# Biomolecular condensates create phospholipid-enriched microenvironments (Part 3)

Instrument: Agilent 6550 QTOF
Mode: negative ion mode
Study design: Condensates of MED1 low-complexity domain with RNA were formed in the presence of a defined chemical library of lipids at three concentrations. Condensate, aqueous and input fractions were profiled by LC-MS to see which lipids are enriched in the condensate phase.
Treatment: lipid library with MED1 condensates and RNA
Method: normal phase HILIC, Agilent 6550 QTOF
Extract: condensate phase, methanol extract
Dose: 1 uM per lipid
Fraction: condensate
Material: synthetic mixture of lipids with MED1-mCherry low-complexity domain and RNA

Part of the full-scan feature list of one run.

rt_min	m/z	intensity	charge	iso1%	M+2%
27.14	145.015	1.1e4	-	-	-
27.16	192.031	2.4e4	-	-	-
27.18	289.244	1.2e4	-	-	-
27.18	207.010	1.1e4	-	-	-
27.19	155.071	1.2e4	-	-	-
27.21	202.999	9.9e3	-	-	-
27.24	129.092	1.3e4	-	-	-
27.32	192.016	1.3e4	-	-	-
27.32	180.990	1.1e4	-	-	-
27.32	141.092	1.1e4	-	-	-
27.36	188.025	1.4e4	-	-	-
27.37	130.994	2.0e4	-	-	-
27.39	231.049	1.3e4	-	-	-
27.42	237.035	1.9e4	-	-	-
27.44	133.010	1.2e4	-	-	-
27.59	141.092	1.1e4	-	-	-
27.72	636.085	1.3e4	-	-	-
27.74	373.008	1.3e4	-	-	-
27.79	256.236	1.3e4	-	-	-
27.85	347.003	1.2e4	-	-	-
27.87	237.034	1.9e4	-	-	-
27.87	141.092	1.2e4	-	-	-
27.97	289.250	1.6e4	-	-	-
27.98	373.009	1.3e4	-	-	-
28.05	294.984	1.3e4	-	-	-
28.12	257.139	1.4e4	-	-	-
28.18	130.994	2.0e4	-	-	-
28.25	177.014	1.6e4	-	-	-
28.25	296.009	1.2e4	-	-	-
28.30	252.133	1.4e4	-	-	-
28.32	226.993	1.6e4	-	-	-
28.32	120.035	1.4e4	-	-	-
28.33	177.017	1.8e4	-	-	-
28.35	75.009	1.5e4	-	-	-
28.46	399.200	1.4e4	-	-	-
28.50	257.139	1.4e4	-	-	-
28.56	345.999	1.5e4	-	-	-
28.63	297.006	1.3e4	-	-	-
28.65	118.024	1.4e4	-	-	-
28.66	972.139	1.3e4	-	-	-
28.75	289.257	1.6e4	-	-	-
28.83	429.210	1.5e4	-	-	-
